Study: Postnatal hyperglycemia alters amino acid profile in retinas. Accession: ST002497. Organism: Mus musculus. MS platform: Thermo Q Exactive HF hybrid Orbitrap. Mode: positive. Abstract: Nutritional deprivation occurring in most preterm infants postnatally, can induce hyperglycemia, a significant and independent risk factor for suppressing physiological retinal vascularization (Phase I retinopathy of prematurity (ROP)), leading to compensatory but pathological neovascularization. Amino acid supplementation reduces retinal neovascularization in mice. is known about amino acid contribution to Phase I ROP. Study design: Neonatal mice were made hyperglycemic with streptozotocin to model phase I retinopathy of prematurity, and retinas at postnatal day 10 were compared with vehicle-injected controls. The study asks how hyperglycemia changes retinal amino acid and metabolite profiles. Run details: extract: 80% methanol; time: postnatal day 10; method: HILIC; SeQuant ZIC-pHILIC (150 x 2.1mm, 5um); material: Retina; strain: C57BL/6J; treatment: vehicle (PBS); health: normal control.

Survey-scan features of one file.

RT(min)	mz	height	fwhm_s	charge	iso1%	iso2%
17.08	230.0956	5.9e4	26	-	-	-
17.08	385.0726	5.6e4	20	-	-	-
17.08	125.0712	4.7e4	312	-	-	-
17.08	339.3449	3.8e4	271	-	-	-
17.10	308.0908	1.9e5	25	-	-	-
17.10	688.1141	5.8e4	18	1	28	-
17.10	172.1161	4.3e4	33	-	-	-
17.10	343.9394	3.9e4	12	-	-	-
17.10	422.0359	3.5e4	19	-	-	-
17.12	144.1019	7.4e4	22	-	-	-
17.12	344.1764	6.6e4	19	-	-	-
17.12	785.0776	3.1e4	18	-	-	-
17.14	243.1576	3.0e5	21	2	28	-
17.14	555.1468	3.0e5	20	1	23	-
17.14	344.1730	8.1e4	15	-	-	-
17.14	464.0178	6.8e4	12	-	-	-
17.14	709.0932	4.8e4	22	1	23	-
17.14	423.0320	3.8e4	27	-	-	-
17.14	202.6469	3.3e4	17	-	-	-
17.16	215.0161	1.0e5	58	-	-	-
17.16	83.0862	6.0e4	38	-	-	-
17.16	464.0076	4.6e4	13	-	-	-
17.16	407.0547	3.0e4	27	-	-	-
17.19	388.0225	1.6e5	13	1	11	-
17.19	257.1528	5.7e4	29	-	-	-
17.19	410.0044	4.6e4	12	-	-	-
17.19	213.6391	3.5e4	23	-	-	-
17.21	234.0769	3.2e5	16	-	-	-
17.21	250.0508	4.0e4	14	-	-	-
17.21	485.9997	3.3e4	12	-	-	-
17.23	193.0947	4.0e4	15	-	-	-
17.28	152.0917	5.6e4	111	-	-	-
17.32	142.9481	3.1e5	107	-	-	-
17.35	164.9300	2.2e5	104	-	-	-
17.35	236.9979	5.1e4	100	-	-	-
17.35	105.1027	4.2e4	122	-	-	-
17.35	217.9501	3.4e4	105	-	-	-
17.42	242.9072	4.1e4	104	-	-	-
17.44	262.9066	4.1e4	98	-	-	-
17.46	220.9253	6.8e4	105	-	-	-
17.51	183.9746	3.5e4	105	-	-	-
17.55	191.1389	2.4e5	22	-	-	-
17.55	133.1253	4.5e4	22	-	-	-
17.62	70.0659	1.1e5	28	-	-	-
17.62	779.3390	4.4e4	6	-	-	-
17.65	155.0791	1.8e5	23	-	-	-
17.65	177.0610	6.0e4	23	-	-	-
17.65	177.0869	5.0e4	25	-	-	-
17.67	714.7273	1.6e5	46	-	-	-
17.69	612.9096	3.7e4	39	-	-	-
17.72	612.6234	4.5e4	39	-	-	-
17.74	779.5195	6.1e4	22	-	-	-
17.76	714.8106	1.1e5	40	-	-	-
17.76	714.9778	6.6e4	39	-	-	-
17.76	660.1343	3.1e4	46	-	-	-
17.78	659.5938	6.6e4	21	-	-	-
17.81	714.3926	5.2e4	11	-	-	-
17.81	779.7022	4.7e4	36	-	-	-
17.83	779.4284	4.7e4	33	-	-	-
17.85	714.5601	1.3e5	42	-	-	-
17.85	659.8256	1.0e5	50	-	-	-
17.85	612.5521	3.4e4	10	-	-	-
17.88	714.6434	1.3e5	42	-	-	-
17.88	659.7484	9.6e4	50	-	-	-
17.88	714.4763	8.1e4	28	-	-	-
17.92	779.6104	8.5e4	17	-	-	-
17.92	659.6712	7.7e4	49	-	-	-
17.95	612.7668	5.7e4	35	-	-	-
17.99	660.0568	4.9e4	37	-	-	-
18.02	779.7933	3.6e4	21	-	-	-
18.04	164.0669	1.9e5	499	-	-	-
18.04	659.9797	8.3e4	36	-	-	-
18.04	612.6950	6.3e4	20	-	-	-
18.04	161.1651	3.4e4	21	-	-	-
18.06	130.0864	1.6e5	21	-	-	-
18.06	659.9029	9.6e4	31	-	-	-
18.06	714.8943	8.6e4	11	-	-	-
18.06	84.0814	7.5e4	22	-	-	-
18.06	715.0614	4.8e4	47	-	-	-
18.06	857.4714	3.1e4	38	-	-	-
18.09	255.0972	2.5e5	32	1	10	-
18.09	123.0556	1.2e5	46	-	-	-
18.09	451.1194	1.1e5	14	1	18	-
18.09	612.8389	5.9e4	13	-	-	-
18.09	473.1015	5.9e4	14	1	18	-
18.09	205.0922	3.6e4	21	-	-	-
18.11	183.1104	7.5e4	21	-	-	-
18.18	144.1020	1.4e5	22	1	6	-
18.20	112.0874	5.8e4	80	-	-	-
18.30	246.1111	9.4e4	22	1	12	-
18.34	124.0962	9.7e4	21	-	-	-
18.34	229.1546	5.9e4	24	-	-	-
18.34	290.1447	3.8e4	21	-	-	-
18.37	268.1628	1.0e5	21	1	13	-
18.37	247.1786	9.7e4	22	-	-	-
18.37	137.0995	4.8e4	10	-	-	-
18.39	144.1076	4.2e4	22	-	-	-
18.41	246.2519	8.9e4	17	1	17	-
18.41	246.1130	7.2e4	10	-	-	-
18.41	117.1026	3.5e4	26	-	-	-
18.41	137.0427	3.1e4	11	-	-	-
18.43	137.9839	8.2e4	110	-	-	-
18.43	144.9275	5.1e4	105	-	-	-
18.50	325.1603	4.9e4	23	-	-	-
18.50	204.9129	3.8e4	103	-	-	-
18.53	164.9206	1.0e5	105	-	-	-
18.53	122.0066	4.6e4	108	-	-	-
18.53	96.9579	3.1e4	107	-	-	-
18.55	123.0406	2.0e5	546	1	10	-
18.55	142.9387	9.2e4	107	-	-	-
18.64	168.9460	1.6e5	103	-	-	-
18.64	186.9119	7.6e4	103	-	-	-
18.64	234.9176	7.2e4	101	-	-	-
18.64	203.9555	5.3e4	107	-	-	-
18.64	120.9726	5.0e4	104	-	-	-
18.64	106.9721	4.2e4	108	-	-	-
18.66	162.9290	5.1e4	105	-	-	-
18.66	226.9042	3.3e4	103	-	-	-
18.66	359.2402	3.1e4	107	-	-	-
18.76	186.9439	5.9e4	101	-	-	-
18.76	268.8931	3.6e4	100	-	-	-
18.78	202.9214	8.4e4	103	-	-	-
18.92	147.1446	1.2e5	15	-	-	-
19.01	231.0690	2.0e5	42	1	7	-
19.01	297.0407	5.4e4	46	-	-	-
19.04	170.0981	8.8e4	8	1	10	-
19.08	209.0745	4.3e4	41	-	-	-
19.10	192.0797	5.7e4	30	-	-	-
19.10	267.1125	5.6e4	33	-	-	-
19.10	311.0351	5.4e4	41	-	-	-
19.10	230.0955	4.5e4	37	-	-	-
19.10	266.0784	4.5e4	42	-	-	-
19.10	289.0440	3.9e4	38	-	-	-
19.10	212.1513	3.4e4	23	-	-	-
19.13	147.2094	5.6e4	7	-	-	-
19.13	251.1350	3.5e4	27	-	-	-
19.15	147.0803	3.6e5	12	1	7	-
19.15	130.0592	9.3e4	7	-	-	-
19.15	84.0673	3.8e4	16	-	-	-
19.15	112.0761	3.7e4	24	-	-	-
19.15	101.1079	3.6e4	19	-	-	-
19.15	212.0384	3.6e4	27	-	-	-
19.15	443.1463	3.3e4	24	-	-	-
19.17	315.2000	1.5e5	19	1	16	-
19.17	267.0619	4.6e4	34	-	-	-
19.17	199.1165	4.2e4	22	-	-	-
19.17	301.2322	3.8e4	15	-	-	-
19.17	714.8939	3.5e4	9	-	-	-
19.17	212.1494	3.4e4	13	-	-	-
19.17	233.9147	3.4e4	557	-	-	-
19.17	399.1565	3.3e4	23	-	-	-
19.17	353.1468	3.1e4	23	-	-	-
19.19	129.1024	3.8e5	22	1	6	-
19.19	293.2179	2.7e5	15	1	13	-
19.19	148.1098	2.2e5	20	1	7	-
19.19	359.1637	1.9e5	19	1	15	-
19.19	337.1818	1.3e5	19	1	18	-
19.19	154.1236	1.1e5	19	-	-	-
19.19	289.0531	7.4e4	37	-	-	-
19.19	527.2519	5.6e4	16	1	22	-
19.19	331.1648	3.9e4	19	-	-	-
19.21	257.9324	1.0e5	19	-	-	-
19.21	226.0859	4.7e4	33	-	-	-
19.21	366.2146	4.1e4	22	-	-	-
19.21	154.1300	4.0e4	15	-	-	-
19.24	90.0952	2.5e5	22	-	-	-
19.24	185.0685	4.4e4	24	-	-	-
19.26	177.1088	1.4e5	26	-	-	-
19.26	257.1526	5.9e4	30	-	-	-
19.28	130.1135	8.5e4	16	-	-	-
19.28	199.0906	5.1e4	31	-	-	-
19.30	147.1452	3.3e5	9	1	7	-
19.30	102.0918	1.6e5	22	-	-	-
19.30	84.0956	3.6e4	17	-	-	-
19.33	99.0922	1.1e5	20	-	-	-
19.33	130.0599	8.1e4	13	-	-	-
19.33	100.0762	7.9e4	35	-	-	-
19.33	84.0676	3.5e4	12	-	-	-
19.39	128.0708	1.4e5	37	-	-	-
19.44	147.0811	1.1e5	4	-	-	-
19.46	337.8987	1.2e5	19	-	-	-
19.46	354.9253	6.7e4	19	-	-	-
19.46	342.8543	3.6e4	16	-	-	-
19.46	364.8363	3.4e4	15	-	-	-
19.60	252.1628	1.6e5	23	2	22	-
19.69	220.9253	4.5e4	200	-	-	-
19.72	142.9482	1.9e5	216	-	-	-
19.85	164.9301	1.5e5	244	-	-	-
19.88	175.0759	9.1e4	10	-	-	-
20.04	180.0444	7.4e4	256	-	-	-
20.06	175.0765	2.8e5	9	1	8	-
20.06	175.1599	2.4e5	11	-	-	-
20.08	188.1756	3.9e4	125	-	-	-
20.11	219.0826	2.4e5	24	1	6	-
20.11	241.0644	3.0e4	24	-	-	-
20.13	386.2065	1.1e5	16	1	16	-
20.13	349.2303	7.9e4	15	1	14	-
20.13	185.1736	6.3e4	13	-	-	-
20.15	116.0709	2.3e5	35	-	-	-
20.15	219.1085	2.1e5	24	1	7	-
20.17	185.1720	7.6e4	7	-	-	-
20.17	185.0826	5.5e4	7	-	-	-
20.17	187.1309	3.0e4	25	-	-	-
20.19	175.1611	3.0e5	19	1	7	-
20.19	207.1090	1.2e5	24	-	-	-
20.22	158.0924	1.2e5	28	-	-	-
20.22	229.1167	4.8e4	21	-	-	-
20.22	259.0750	4.7e4	24	-	-	-
20.22	177.1253	4.1e4	25	-	-	-
20.22	198.1038	3.0e4	24	-	-	-
20.24	184.1239	3.9e5	30	-	-	-
20.24	130.0976	2.9e5	30	1	6	-
20.24	184.1301	9.9e4	30	-	-	-
20.24	229.0908	5.3e4	24	-	-	-
20.24	70.0659	3.4e4	50	-	-	-
20.31	138.1054	5.1e4	31	-	-	-
20.33	127.0980	1.1e5	31	-	-	-
20.35	162.9844	4.2e4	549	-	-	-
20.37	175.1599	1.8e5	12	1	10	-
20.49	175.1616	1.1e5	7	-	-	-
20.54	175.1593	4.2e4	6	-	-	-
21.00	203.9556	6.4e4	273	-	-	-
21.02	142.9387	7.5e4	236	-	-	-
21.23	164.9206	1.0e5	274	-	-	-
21.46	122.0066	4.7e4	240	-	-	-
21.59	141.0510	4.6e4	229	-	-	-
22.24	157.1700	1.4e5	112	-	-	-
22.35	97.9919	1.5e5	426	-	-	-
22.38	120.9726	5.7e4	261	-	-	-
22.40	193.0948	3.9e4	163	-	-	-
22.42	105.1027	3.8e4	275	-	-	-
22.45	137.9839	9.4e4	239	-	-	-
22.45	297.9601	3.1e4	155	-	-	-
22.52	374.9035	3.1e4	162	-	-	-
22.56	96.9579	4.3e4	196	-	-	-
22.63	136.9499	4.1e4	225	-	-	-
22.70	197.0168	4.1e4	230	-	-	-
22.79	382.3163	3.6e4	210	-	-	-
22.81	162.9291	7.9e4	263	-	-	-
22.91	186.9440	7.5e4	236	-	-	-
23.07	186.9119	4.9e4	281	-	-	-
23.09	202.9215	1.6e5	228	-	-	-
23.11	143.0397	1.9e5	214	-	-	-
23.11	119.0399	1.0e5	199	-	-	-
23.21	204.9130	5.5e4	228	-	-	-
23.21	292.9082	3.4e4	84	-	-	-
23.23	226.9365	3.6e4	227	-	-	-
23.28	268.8932	8.2e4	181	-	-	-
23.28	226.9043	3.9e4	242	-	-	-
23.46	308.8858	3.7e4	94	-	-	-
23.48	270.8847	3.8e4	133	-	-	-
23.60	181.9389	3.7e4	25	-	-	-
23.60	128.9271	3.0e4	12	-	-	-
23.94	128.9800	3.2e4	32	-	-	-
24.06	250.0509	5.2e4	171	-	-	-
24.30	530.8288	3.5e4	39	-	-	-
24.32	610.8659	1.2e5	41	1	11	-
24.32	537.8744	5.2e4	40	-	-	-
24.35	621.8568	1.0e5	37	1	10	-
24.35	74.0720	1.0e5	39	-	-	-
24.35	579.8656	7.7e4	39	-	-	-
24.37	632.8479	1.6e5	39	1	9	-
24.37	548.8655	1.6e5	43	1	9	-
24.37	128.9797	1.2e5	6	-	-	-
24.37	570.8475	7.2e4	41	-	-	-
24.37	789.8217	4.8e4	35	-	-	-
24.37	738.8124	3.4e4	41	-	-	-
24.40	552.8107	5.9e4	41	-	-	-
24.40	654.8298	5.6e4	40	-	-	-
24.40	758.8217	5.5e4	36	-	-	-
24.40	601.8478	3.8e4	36	-	-	-
24.40	862.8133	3.0e4	36	-	-	-
24.42	508.8470	4.7e4	40	-	-	-
24.42	926.7863	4.2e4	28	-	-	-
24.42	769.8124	3.1e4	33	-	-	-
24.44	128.9268	1.8e5	11	-	-	-
24.44	663.8480	1.0e5	36	-	-	-
24.46	256.0586	7.5e4	28	-	-	-
24.49	128.9277	1.7e5	8	-	-	-
24.49	359.2402	5.4e4	257	1	19	-
24.49	822.7945	3.8e4	30	-	-	-
24.49	676.8118	3.5e4	37	-	-	-
24.51	380.8743	1.5e5	44	-	-	-
24.51	884.7953	6.7e4	35	1	21	-
24.51	747.8305	6.6e4	35	-	-	-
24.51	811.8036	3.1e4	29	-	-	-
24.53	234.0770	2.6e5	224	-	-	-
24.53	402.8822	1.8e5	41	-	-	-
24.53	486.8648	1.1e5	44	-	-	-
24.53	252.9280	9.9e4	35	-	-	-
24.53	800.8130	8.9e4	37	-	-	-
24.53	212.0325	7.3e4	23	-	-	-
24.53	778.8308	6.7e4	39	-	-	-
24.53	486.8389	6.2e4	44	-	-	-
24.53	590.8567	5.6e4	39	-	-	-
24.53	166.9748	3.9e4	25	-	-	-
24.53	831.8129	3.9e4	33	-	-	-
24.53	968.7771	3.7e4	36	-	-	-
24.53	592.8294	3.6e4	41	-	-	-
24.53	190.9536	3.2e4	21	-	-	-
24.53	915.7956	3.0e4	28	-	-	-
24.55	380.9001	4.0e5	39	-	-	-
24.55	358.9181	3.4e5	29	-	-	-
24.55	340.8818	3.3e5	41	1	4	-
24.55	526.8834	2.9e5	41	1	7	4
24.55	208.9383	2.1e5	24	-	-	-
24.55	464.8829	1.4e5	43	1	9	-
24.55	716.8302	1.3e5	37	-	-	-
24.55	446.8461	1.2e5	43	-	-	-
24.55	442.9008	1.2e5	40	1	6	-
24.55	424.8642	9.4e4	43	-	-	-
24.55	694.8483	8.9e4	41	-	-	-
24.55	705.8394	8.5e4	37	-	-	-
24.55	674.8391	7.8e4	37	1	12	-
24.55	842.8041	5.0e4	33	-	-	-
24.55	314.9023	4.5e4	41	-	-	-
24.55	685.8301	4.0e4	32	-	-	-
24.55	727.8211	3.8e4	33	-	-	-
24.58	147.9980	1.4e5	25	-	-	-
24.60	169.9798	4.4e4	19	-	-	-
24.60	168.9852	4.0e4	21	-	-	-
24.62	212.9355	2.1e5	24	-	-	-
24.62	643.8391	4.0e4	39	-	-	-
24.64	104.0087	7.2e4	27	-	-	-
24.64	140.9715	4.6e4	87	-	-	-
24.64	168.9069	3.3e4	20	-	-	-
24.64	873.8043	3.3e4	35	-	-	-
24.69	128.9800	2.0e5	7	-	-	-
24.75	128.9794	6.5e4	15	-	-	-
24.77	671.8348	3.4e4	8	-	-	-
24.80	629.8440	3.3e4	8	-	-	-
24.87	356.8557	7.0e4	11	-	-	-
24.87	648.8217	4.5e4	10	-	-	-
24.87	396.8485	4.5e4	11	-	-	-
24.87	564.8396	4.1e4	10	-	-	-
24.87	480.8569	3.8e4	11	-	-	-
24.87	418.8561	3.5e4	11	-	-	-
24.89	290.8840	1.4e5	13	-	-	-
24.89	334.8738	8.9e4	13	-	-	-
24.89	396.8744	7.4e4	13	-	-	-
24.91	250.8916	3.0e5	11	-	-	-
24.91	312.8918	1.1e5	11	-	-	-
24.91	542.8576	7.0e4	11	-	-	-
24.91	228.9097	5.1e4	13	-	-	-
24.91	290.9099	4.5e4	11	-	-	-
24.91	374.8923	4.1e4	11	-	-	-
24.91	580.8138	3.2e4	9	-	-	-
24.91	412.8223	3.1e4	9	-	-	-
24.94	306.8580	8.9e4	9	-	-	-
24.94	86.9093	7.7e4	28	-	-	-
24.94	350.8479	6.3e4	9	-	-	-
24.94	558.8317	6.1e4	9	-	-	-
24.94	412.8483	5.3e4	10	-	-	-
24.94	372.8298	5.2e4	9	-	-	-
24.94	496.8310	3.0e4	7	-	-	-
24.96	266.8655	2.3e5	9	-	-	-
24.96	328.8659	8.8e4	9	-	-	-
24.96	574.8058	4.4e4	9	-	-	-
24.96	390.8663	3.3e4	9	-	-	-
24.98	200.8938	3.5e5	10	-	-	-
24.98	322.8318	6.7e4	9	-	-	-
24.98	428.8223	5.5e4	9	-	-	-
24.98	366.8218	4.7e4	9	-	-	-
24.98	202.8918	4.6e4	12	-	-	-
24.98	388.8038	4.3e4	7	-	-	-
24.98	306.8839	4.2e4	12	-	-	-
24.98	244.8836	3.8e4	13	-	-	-
24.98	612.7617	3.1e4	7	-	-	-
25.01	282.8394	2.1e5	10	-	-	-
25.01	84.9119	1.9e5	33	-	-	-
25.01	122.9457	1.3e5	27	-	-	-
25.01	80.9545	8.8e4	26	-	-	-
25.01	344.8398	8.7e4	10	-	-	-
25.01	444.7962	5.0e4	10	-	-	-
25.01	590.7795	5.0e4	9	-	-	-
25.01	284.8376	3.5e4	11	-	-	-
25.01	406.8404	3.5e4	10	-	-	-
25.01	404.7777	3.2e4	7	-	-	-
25.03	606.7535	4.9e4	12	-	-	-
25.03	382.7957	4.7e4	10	-	-	-
25.03	338.8058	4.4e4	10	-	-	-
25.03	506.7970	3.4e4	10	-	-	-
25.11	94.9465	1.4e5	11	-	-	-
25.22	162.8994	4.0e5	45	-	-	-
25.22	176.9171	1.7e5	6	-	-	-
25.25	94.9133	3.1e5	9	-	-	-
25.25	176.8324	2.6e5	6	-	-	-
25.25	160.8640	3.0e4	33	-	-	-
25.30	212.8518	4.9e4	6	-	-	-
25.30	94.8795	3.1e4	21	-	-	-
25.33	216.8676	4.1e5	42	-	-	-
25.33	94.9132	3.5e5	11	-	-	-
25.33	298.8132	3.3e5	36	1	3	-
25.33	260.8573	1.9e5	39	-	-	-
25.33	360.8135	1.8e5	36	-	-	-
25.33	322.8576	1.3e5	38	-	-	-
25.33	198.9225	1.1e5	54	-	-	-
25.33	460.7700	9.4e4	36	-	-	-
25.33	252.0493	6.1e4	39	-	-	-
25.33	398.7696	5.7e4	35	-	-	-
